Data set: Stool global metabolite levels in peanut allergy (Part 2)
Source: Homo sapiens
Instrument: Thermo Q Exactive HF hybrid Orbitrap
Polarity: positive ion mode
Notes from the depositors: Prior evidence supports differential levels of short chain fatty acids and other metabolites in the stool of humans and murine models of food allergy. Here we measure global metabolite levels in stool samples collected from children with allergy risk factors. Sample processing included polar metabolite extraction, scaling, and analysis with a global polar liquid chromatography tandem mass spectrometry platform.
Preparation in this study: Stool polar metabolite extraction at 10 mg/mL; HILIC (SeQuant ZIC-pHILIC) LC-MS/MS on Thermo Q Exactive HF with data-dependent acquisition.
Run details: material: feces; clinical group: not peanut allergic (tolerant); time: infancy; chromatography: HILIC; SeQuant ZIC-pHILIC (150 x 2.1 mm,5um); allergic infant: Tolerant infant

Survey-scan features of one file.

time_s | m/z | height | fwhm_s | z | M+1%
406 | 133.0694 | 1.4e5 | 26 | - | -
406 | 280.1399 | 1.3e5 | 19 | - | -
406 | 142.0695 | 1.3e5 | 17 | - | -
406 | 164.0673 | 1.3e5 | 12 | - | -
406 | 223.1008 | 1.2e5 | 14 | - | -
406 | 503.2765 | 1.2e5 | 26 | - | -
406 | 432.0076 | 1.2e5 | 15 | - | -
406 | 205.0709 | 1.1e5 | 18 | - | -
406 | 129.0663 | 9.9e4 | 14 | - | -
406 | 115.0505 | 9.3e4 | 11 | - | -
408 | 144.0659 | 5.9e5 | 27 | - | -
408 | 175.0792 | 2.5e5 | 23 | - | -
408 | 146.1179 | 2.2e5 | 34 | - | -
408 | 147.0768 | 9.0e4 | 22 | - | -
408 | 185.1112 | 8.6e4 | 16 | - | -
409 | 226.0825 | 3.9e5 | 17 | - | -
409 | 434.1741 | 3.7e5 | 18 | 1 | 17
409 | 288.1604 | 3.0e5 | 24 | 1 | 33
409 | 160.0973 | 1.4e5 | 12 | - | -
409 | 344.2085 | 1.3e5 | 29 | - | -
409 | 192.1233 | 1.3e5 | 11 | - | -
409 | 507.2088 | 1.2e5 | 14 | - | -
409 | 379.1251 | 1.2e5 | 22 | - | -
409 | 174.0222 | 1.1e5 | 17 | - | -
409 | 246.0966 | 1.1e5 | 22 | - | -
409 | 432.3321 | 1.0e5 | 23 | - | -
409 | 217.0699 | 8.8e4 | 11 | - | -
411 | 255.1442 | 3.9e5 | 39 | - | -
411 | 213.0988 | 3.9e5 | 70 | 1 | 13
411 | 440.1546 | 3.1e5 | 27 | 1 | 16
411 | 398.1354 | 2.3e5 | 27 | - | -
411 | 398.1396 | 2.2e5 | 27 | - | -
411 | 852.2668 | 2.2e5 | 22 | - | -
411 | 218.1211 | 2.1e5 | 26 | - | -
411 | 415.1424 | 2.0e5 | 22 | 1 | 38
411 | 232.1188 | 2.0e5 | 35 | - | -
411 | 204.0870 | 1.9e5 | 22 | - | -
411 | 236.1131 | 1.7e5 | 17 | - | -
411 | 631.2540 | 1.6e5 | 22 | - | -
411 | 326.1838 | 1.2e5 | 11 | - | -
411 | 289.1647 | 1.1e5 | 21 | - | -
411 | 629.2741 | 9.9e4 | 25 | - | -
411 | 311.1616 | 9.7e4 | 9 | - | -
411 | 117.0662 | 9.6e4 | 14 | - | -
411 | 202.1077 | 8.8e4 | 24 | - | -
411 | 589.2439 | 8.8e4 | 16 | - | -
411 | 125.0711 | 8.7e4 | 14 | - | -
412 | 118.0866 | 3.4e5 | 54 | - | -
412 | 288.1580 | 2.9e5 | 28 | - | -
412 | 431.2187 | 2.8e5 | 12 | - | -
412 | 242.1548 | 2.5e5 | 19 | - | -
412 | 134.0814 | 2.1e5 | 24 | - | -
412 | 754.2587 | 1.7e5 | 19 | - | -
412 | 601.2493 | 1.6e5 | 12 | - | -
412 | 503.2812 | 1.6e5 | 8 | - | -
412 | 324.1017 | 1.4e5 | 19 | - | -
412 | 90.0920 | 1.3e5 | 45 | - | -
412 | 370.1478 | 1.3e5 | 17 | - | -
412 | 379.1214 | 1.3e5 | 21 | - | -
412 | 168.0655 | 1.3e5 | 11 | - | -
412 | 173.0445 | 1.0e5 | 8 | - | -
412 | 89.1081 | 1.0e5 | 17 | - | -
412 | 247.1290 | 1.0e5 | 15 | - | -
412 | 311.1587 | 9.4e4 | 17 | - | -
412 | 629.2795 | 8.6e4 | 11 | - | -
414 | 164.0743 | 1.9e5 | 6 | - | -
414 | 431.2234 | 1.8e5 | 25 | - | -
414 | 95.0610 | 1.6e5 | 12 | - | -
414 | 236.1847 | 1.6e5 | 24 | - | -
414 | 178.0532 | 1.4e5 | 11 | - | -
414 | 244.6627 | 1.1e5 | 21 | - | -
414 | 72.0815 | 1.1e5 | 12 | - | -
414 | 192.0688 | 9.6e4 | 8 | - | -
414 | 659.3541 | 9.1e4 | 22 | - | -
414 | 490.1892 | 8.4e4 | 11 | - | -
415 | 506.2065 | 4.2e5 | 27 | - | -
415 | 601.2432 | 1.9e5 | 14 | - | -
415 | 370.1517 | 1.8e5 | 12 | - | -
415 | 217.0681 | 1.5e5 | 16 | - | -
415 | 262.1635 | 1.4e5 | 16 | - | -
415 | 326.1802 | 1.1e5 | 22 | - | -
415 | 112.0508 | 1.0e5 | 9 | - | -
415 | 210.0603 | 9.7e4 | 16 | - | -
415 | 588.2066 | 9.6e4 | 16 | - | -
415 | 399.1378 | 9.1e4 | 21 | - | -
417 | 126.0664 | 4.1e5 | 14 | - | -
417 | 685.1779 | 3.8e5 | 24 | - | -
417 | 120.0662 | 3.4e5 | 18 | - | -
417 | 220.1186 | 3.1e5 | 11 | - | -
417 | 165.5785 | 2.8e5 | 12 | - | -
417 | 132.1024 | 1.8e5 | 16 | - | -
417 | 252.6454 | 1.7e5 | 26 | - | -
417 | 177.1121 | 1.7e5 | 25 | - | -
417 | 408.2261 | 1.7e5 | 27 | - | -
417 | 127.0392 | 1.6e5 | 14 | - | -
417 | 326.0364 | 1.5e5 | 12 | - | -
417 | 346.1953 | 1.5e5 | 16 | - | -
417 | 590.2483 | 1.5e5 | 9 | - | -
417 | 153.9992 | 1.4e5 | 19 | - | -
417 | 278.1161 | 1.4e5 | 18 | - | -
417 | 306.1639 | 1.2e5 | 28 | - | -
417 | 141.0912 | 1.2e5 | 19 | - | -
417 | 180.1596 | 1.0e5 | 19 | - | -
417 | 117.0550 | 9.9e4 | 19 | - | -
417 | 622.2358 | 9.4e4 | 13 | - | -
419 | 116.0710 | 4.4e5 | 58 | - | -
419 | 511.1613 | 4.1e5 | 17 | 1 | 26
419 | 134.0816 | 2.5e5 | 22 | - | -
419 | 373.1439 | 2.1e5 | 16 | - | -
419 | 120.0663 | 1.9e5 | 19 | - | -
419 | 165.6182 | 1.8e5 | 16 | - | -
419 | 354.2862 | 1.7e5 | 14 | - | -
419 | 72.0815 | 1.6e5 | 8 | - | -
419 | 326.0383 | 1.5e5 | 13 | - | -
419 | 177.0759 | 1.3e5 | 16 | - | -
419 | 213.1165 | 1.3e5 | 11 | - | -
419 | 77.0388 | 1.1e5 | 11 | - | -
419 | 77.9417 | 9.7e4 | 19 | - | -
419 | 107.8780 | 9.1e4 | 16 | - | -
420 | 120.1048 | 3.6e5 | 9 | - | -
420 | 166.0512 | 2.7e5 | 15 | - | -
420 | 360.1628 | 2.0e5 | 19 | - | -
420 | 182.0812 | 1.8e5 | 9 | - | -
420 | 654.2597 | 1.7e5 | 16 | - | -
420 | 262.1656 | 1.5e5 | 6 | - | -
420 | 377.1730 | 1.3e5 | 11 | - | -
420 | 410.2159 | 1.3e5 | 14 | - | -
420 | 99.0445 | 1.2e5 | 9 | - | -
420 | 150.0764 | 1.1e5 | 11 | - | -
420 | 529.2230 | 1.1e5 | 13 | - | -
422 | 190.0864 | 3.9e5 | 20 | - | -
422 | 511.1661 | 3.9e5 | 22 | 1 | 27
422 | 681.2281 | 3.6e5 | 20 | - | -
422 | 120.0578 | 2.8e5 | 22 | - | -
422 | 166.5954 | 2.8e5 | 16 | - | -
422 | 145.0498 | 2.3e5 | 30 | - | -
422 | 777.2265 | 2.1e5 | 19 | 1 | 23
422 | 373.1408 | 2.1e5 | 18 | - | -
422 | 159.1125 | 1.8e5 | 14 | - | -
422 | 654.2643 | 1.7e5 | 13 | - | -
422 | 331.1274 | 1.4e5 | 16 | - | -
422 | 759.2157 | 1.4e5 | 6 | - | -
422 | 148.0758 | 1.3e5 | 15 | - | -
422 | 686.1829 | 1.2e5 | 16 | - | -
422 | 105.0663 | 1.2e5 | 10 | - | -
422 | 170.0812 | 1.1e5 | 17 | - | -
422 | 346.1989 | 1.0e5 | 13 | - | -
423 | 144.0811 | 5.5e5 | 17 | - | -
423 | 294.1530 | 4.0e5 | 28 | - | -
423 | 331.1665 | 3.4e5 | 16 | - | -
423 | 91.0549 | 2.0e5 | 22 | - | -
423 | 163.0796 | 1.9e5 | 13 | - | -
423 | 121.0781 | 1.5e5 | 11 | - | -
423 | 329.1800 | 1.5e5 | 25 | - | -
423 | 159.0646 | 1.3e5 | 13 | - | -
423 | 165.6184 | 1.2e5 | 11 | - | -
423 | 392.1811 | 1.1e5 | 10 | - | -
423 | 96.2266 | 9.4e4 | 11 | - | -
423 | 107.8808 | 8.6e4 | 10 | - | -
425 | 175.1102 | 5.5e5 | 16 | - | -
425 | 131.0496 | 4.9e5 | 16 | - | -
425 | 331.1631 | 4.0e5 | 16 | - | -
425 | 120.0568 | 4.0e5 | 7 | - | -
425 | 828.2769 | 2.8e5 | 19 | 1 | 27
425 | 394.1891 | 2.7e5 | 10 | - | -
425 | 166.1641 | 2.7e5 | 13 | - | -
425 | 188.1286 | 1.9e5 | 10 | - | -
425 | 149.0811 | 1.8e5 | 14 | - | -
425 | 360.1669 | 1.8e5 | 19 | - | -
425 | 77.0390 | 1.8e5 | 16 | - | -
425 | 166.5564 | 1.7e5 | 18 | - | -
425 | 159.1133 | 1.5e5 | 26 | - | -
425 | 165.7924 | 9.9e4 | 15 | - | -
427 | 166.1082 | 3.8e5 | 16 | - | -
427 | 91.0545 | 2.6e5 | 16 | - | -
427 | 163.1330 | 2.3e5 | 27 | - | -
427 | 166.0530 | 2.0e5 | 7 | - | -
427 | 517.2018 | 1.7e5 | 16 | - | -
427 | 167.0500 | 1.6e5 | 24 | - | -
427 | 317.1808 | 1.3e5 | 8 | - | -
427 | 403.2182 | 1.3e5 | 11 | - | -
428 | 107.0495 | 6.0e5 | 21 | - | -
428 | 149.0600 | 6.0e5 | 16 | - | -
428 | 138.0494 | 4.4e5 | 17 | - | -
428 | 144.0657 | 4.1e5 | 14 | - | -
428 | 294.1556 | 3.7e5 | 28 | 1 | 13
428 | 165.5797 | 3.5e5 | 17 | - | -
428 | 681.2317 | 2.9e5 | 9 | 1 | 29
428 | 354.1377 | 2.1e5 | 33 | - | -
428 | 166.0096 | 2.1e5 | 11 | - | -
428 | 178.0533 | 1.6e5 | 11 | - | -
428 | 471.7018 | 1.4e5 | 6 | - | -
428 | 160.0605 | 1.4e5 | 13 | - | -
428 | 159.0276 | 1.3e5 | 12 | - | -
428 | 97.0653 | 1.0e5 | 8 | - | -
428 | 329.0051 | 1.0e5 | 8 | - | -
428 | 318.1798 | 1.0e5 | 8 | - | -
428 | 107.8804 | 1.0e5 | 16 | - | -
428 | 77.9442 | 9.5e4 | 10 | - | -
430 | 250.1291 | 6.0e5 | 31 | 1 | 14
430 | 394.1854 | 5.6e5 | 20 | 1 | 24
430 | 352.1219 | 4.6e5 | 31 | 1 | 14
430 | 218.1029 | 1.8e5 | 14 | - | -
430 | 516.2126 | 1.7e5 | 19 | - | -
430 | 206.0481 | 1.7e5 | 18 | - | -
430 | 306.1664 | 1.5e5 | 9 | - | -
430 | 423.1737 | 1.5e5 | 38 | - | -
430 | 327.1547 | 1.4e5 | 8 | - | -
430 | 312.1275 | 1.3e5 | 32 | - | -
430 | 374.1058 | 1.2e5 | 8 | - | -
430 | 359.2629 | 1.2e5 | 20 | - | -
430 | 138.0430 | 1.1e5 | 17 | - | -
430 | 253.1180 | 1.1e5 | 11 | - | -
430 | 443.2232 | 1.1e5 | 6 | - | -
430 | 123.0406 | 1.0e5 | 8 | - | -
430 | 334.1119 | 1.0e5 | 8 | - | -
430 | 86.3638 | 8.3e4 | 11 | - | -
431 | 352.1251 | 4.6e5 | 29 | 1 | 15
431 | 214.0911 | 2.5e5 | 34 | - | -
431 | 287.0744 | 2.4e5 | 21 | - | -
431 | 329.1829 | 1.7e5 | 22 | - | -
431 | 236.1834 | 1.7e5 | 19 | - | -
431 | 154.0726 | 1.1e5 | 9 | - | -
431 | 377.1751 | 1.0e5 | 8 | - | -
431 | 292.1018 | 9.9e4 | 11 | - | -
431 | 159.0657 | 9.6e4 | 29 | - | -
431 | 361.1411 | 8.9e4 | 20 | - | -
431 | 89.1079 | 8.7e4 | 6 | - | -
431 | 277.0846 | 8.6e4 | 22 | - | -
433 | 171.1494 | 2.7e5 | 21 | - | -
433 | 685.1829 | 2.0e5 | 10 | - | -
433 | 228.0968 | 1.7e5 | 6 | - | -
433 | 218.1017 | 1.7e5 | 24 | - | -
433 | 146.0815 | 1.6e5 | 9 | - | -
433 | 346.1947 | 1.4e5 | 7 | - | -
433 | 180.1596 | 1.3e5 | 23 | - | -
433 | 199.1192 | 1.0e5 | 8 | - | -
433 | 332.1150 | 9.9e4 | 15 | - | -
433 | 246.1079 | 9.7e4 | 7 | - | -
433 | 200.1282 | 9.3e4 | 11 | - | -
433 | 284.1342 | 8.9e4 | 8 | - | -
433 | 325.1016 | 8.2e4 | 11 | - | -
434 | 166.0646 | 1.7e5 | 9 | - | -
434 | 527.2121 | 1.6e5 | 11 | - | -
434 | 451.2448 | 1.3e5 | 18 | - | -
434 | 516.2165 | 1.0e5 | 13 | - | -
434 | 247.1471 | 9.9e4 | 17 | - | -
434 | 236.1133 | 9.5e4 | 22 | - | -
434 | 201.0522 | 9.5e4 | 22 | - | -
434 | 241.1271 | 8.4e4 | 12 | - | -
434 | 256.1380 | 8.2e4 | 12 | - | -
434 | 137.0172 | 8.2e4 | 10 | - | -
436 | 213.0982 | 4.9e5 | 12 | - | -
436 | 228.0977 | 3.6e5 | 18 | - | -
436 | 305.0878 | 2.8e5 | 26 | - | -
436 | 363.1823 | 2.1e5 | 12 | - | -
436 | 312.1301 | 1.6e5 | 26 | - | -
436 | 146.1180 | 1.4e5 | 13 | - | -
436 | 99.0447 | 1.3e5 | 15 | - | -
436 | 159.0283 | 1.1e5 | 17 | - | -
436 | 142.0864 | 1.1e5 | 7 | - | -
436 | 202.2279 | 1.1e5 | 44 | - | -
436 | 169.0330 | 1.1e5 | 6 | - | -
436 | 451.2498 | 9.8e4 | 18 | - | -
436 | 253.1189 | 8.7e4 | 17 | - | -
436 | 374.6466 | 8.3e4 | 18 | - | -
437 | 112.0509 | 5.5e5 | 9 | - | -
437 | 164.0673 | 1.6e5 | 29 | - | -
437 | 379.0634 | 1.1e5 | 17 | - | -
437 | 101.0603 | 1.0e5 | 17 | - | -
437 | 334.1147 | 8.9e4 | 9 | - | -
439 | 139.0617 | 3.5e5 | 13 | - | -
439 | 324.0988 | 3.2e5 | 32 | - | -
439 | 164.0922 | 2.5e5 | 23 | - | -
439 | 85.0290 | 2.3e5 | 12 | - | -
439 | 287.0772 | 2.0e5 | 15 | - | -
439 | 215.1317 | 1.7e5 | 21 | - | -
439 | 185.0443 | 1.4e5 | 15 | - | -
439 | 100.1127 | 1.1e5 | 10 | - | -
439 | 528.2108 | 8.5e4 | 7 | - | -
440 | 364.0912 | 5.6e5 | 38 | 1 | 20
440 | 69.0343 | 2.8e5 | 14 | - | -
440 | 183.0688 | 2.4e5 | 19 | - | -
440 | 83.0497 | 2.4e5 | 13 | - | -
440 | 197.1534 | 1.7e5 | 9 | - | -
440 | 148.0606 | 1.5e5 | 21 | - | -
440 | 162.0585 | 1.4e5 | 20 | - | -
440 | 358.2602 | 1.4e5 | 6 | - | -
440 | 249.0595 | 1.2e5 | 17 | - | -
440 | 85.0292 | 1.2e5 | 14 | - | -
440 | 180.0657 | 1.0e5 | 19 | - | -
440 | 227.1391 | 8.9e4 | 9 | - | -
440 | 369.1486 | 8.6e4 | 7 | - | -
440 | 128.0708 | 8.5e4 | 9 | - | -
440 | 194.0849 | 8.4e4 | 16 | - | -
441 | 203.0551 | 4.0e5 | 26 | - | -
441 | 188.0920 | 3.3e5 | 20 | - | -
441 | 415.1803 | 3.0e5 | 12 | 1 | 22
441 | 415.1762 | 2.8e5 | 14 | 1 | 24
441 | 305.0849 | 2.5e5 | 30 | - | -
441 | 186.1127 | 2.1e5 | 18 | - | -
441 | 358.0101 | 1.8e5 | 26 | - | -
441 | 74.0971 | 1.6e5 | 27 | - | -
441 | 341.1057 | 1.4e5 | 18 | - | -
441 | 407.1610 | 1.4e5 | 15 | - | -
441 | 562.2120 | 1.2e5 | 10 | - | -
441 | 230.1588 | 1.1e5 | 8 | - | -
441 | 277.0927 | 1.1e5 | 27 | - | -
441 | 90.0918 | 1.0e5 | 17 | - | -
441 | 340.1227 | 1.0e5 | 21 | - | -
441 | 359.2658 | 8.2e4 | 21 | - | -
443 | 81.0342 | 3.9e5 | 14 | - | -
443 | 102.0555 | 2.4e5 | 18 | - | -
443 | 527.2060 | 2.2e5 | 31 | 1 | 40
443 | 255.1350 | 1.7e5 | 15 | - | -
443 | 206.0490 | 1.5e5 | 6 | - | -
443 | 142.0866 | 1.5e5 | 10 | - | -
443 | 151.0967 | 1.2e5 | 20 | - | -
443 | 234.0780 | 1.2e5 | 6 | - | -
443 | 160.0972 | 1.2e5 | 17 | - | -
443 | 130.0867 | 1.1e5 | 11 | - | -
443 | 219.1422 | 9.2e4 | 11 | - | -
443 | 198.0762 | 8.4e4 | 6 | - | -
445 | 125.0600 | 2.9e5 | 13 | - | -
445 | 197.1514 | 2.6e5 | 14 | - | -
445 | 203.1027 | 2.4e5 | 20 | - | -
445 | 384.2343 | 2.3e5 | 23 | 2 | 43
445 | 358.2557 | 2.2e5 | 26 | - | -
445 | 182.0674 | 2.0e5 | 9 | - | -
445 | 254.1317 | 2.0e5 | 21 | - | -
445 | 698.2356 | 1.9e5 | 21 | - | -
445 | 341.1091 | 1.9e5 | 21 | - | -
445 | 557.2222 | 1.5e5 | 24 | - | -
445 | 140.0709 | 1.5e5 | 5 | - | -
445 | 562.2179 | 1.5e5 | 16 | - | -
445 | 255.1327 | 1.4e5 | 18 | - | -
445 | 123.0407 | 1.3e5 | 12 | - | -
445 | 208.1180 | 9.1e4 | 10 | - | -
445 | 87.0447 | 8.9e4 | 15 | - | -
446 | 147.0655 | 5.5e5 | 16 | - | -
446 | 102.0918 | 2.4e5 | 11 | - | -
446 | 527.2118 | 2.0e5 | 18 | 1 | 44
446 | 197.0517 | 2.0e5 | 18 | - | -
446 | 365.0922 | 1.5e5 | 19 | - | -
446 | 227.1283 | 1.4e5 | 14 | - | -
446 | 186.0766 | 1.3e5 | 17 | - | -
446 | 268.1390 | 1.0e5 | 11 | - | -
446 | 142.0501 | 9.3e4 | 6 | - | -
446 | 329.0068 | 8.9e4 | 12 | - | -
446 | 238.0919 | 8.5e4 | 6 | - | -
446 | 555.2377 | 8.4e4 | 30 | - | -
446 | 178.1075 | 8.1e4 | 30 | - | -
448 | 703.1932 | 5.1e5 | 27 | - | -
448 | 358.0137 | 1.9e5 | 22 | - | -
448 | 277.0902 | 1.8e5 | 14 | - | -
448 | 188.1286 | 1.6e5 | 23 | - | -
448 | 207.1228 | 1.4e5 | 33 | - | -
448 | 158.1178 | 1.4e5 | 20 | - | -
448 | 488.1947 | 1.1e5 | 14 | - | -
448 | 488.2006 | 1.1e5 | 9 | - | -
448 | 471.6990 | 1.0e5 | 18 | - | -
450 | 329.1983 | 4.0e5 | 14 | - | -
450 | 83.0499 | 1.8e5 | 8 | - | -
450 | 407.1655 | 1.2e5 | 21 | 1 | 38
450 | 856.8191 | 9.8e4 | 12 | - | -
450 | 121.7877 | 9.1e4 | 6 | - | -
450 | 183.0807 | 8.4e4 | 20 | - | -
451 | 132.0470 | 3.1e5 | 9 | - | -
451 | 182.0273 | 2.7e5 | 12 | - | -
451 | 546.2387 | 2.4e5 | 14 | - | -
451 | 298.1331 | 2.4e5 | 11 | - | -
451 | 140.0711 | 2.2e5 | 7 | - | -
451 | 218.1578 | 1.7e5 | 21 | - | -
451 | 182.0676 | 1.7e5 | 14 | - | -
451 | 557.2160 | 1.4e5 | 32 | - | -
451 | 354.2866 | 1.3e5 | 20 | - | -
451 | 343.1878 | 1.1e5 | 9 | - | -
451 | 221.0911 | 9.8e4 | 8 | - | -
453 | 298.1303 | 2.3e5 | 11 | - | -
453 | 102.0919 | 2.3e5 | 6 | - | -
453 | 214.0915 | 1.9e5 | 9 | - | -
453 | 479.2172 | 1.7e5 | 9 | - | -
453 | 212.1130 | 1.5e5 | 8 | - | -
453 | 385.0707 | 1.3e5 | 11 | - | -
453 | 342.1386 | 1.3e5 | 16 | - | -
453 | 812.3018 | 1.3e5 | 6 | - | -
453 | 427.1876 | 1.2e5 | 9 | - | -
453 | 159.0846 | 8.2e4 | 11 | - | -
454 | 132.1566 | 4.1e5 | 11 | - | -
454 | 217.0980 | 2.2e5 | 20 | - | -
454 | 131.7699 | 2.2e5 | 15 | - | -
454 | 546.2414 | 1.9e5 | 17 | - | -
454 | 226.1194 | 1.8e5 | 18 | - | -
454 | 127.0757 | 1.4e5 | 15 | - | -
454 | 87.0941 | 1.2e5 | 9 | - | -
455 | 138.1158 | 3.5e5 | 14 | - | -
455 | 725.1729 | 2.5e5 | 33 | - | -
455 | 342.1419 | 1.5e5 | 11 | - | -
455 | 442.2260 | 1.5e5 | 9 | - | -
455 | 90.0555 | 1.4e5 | 6 | - | -
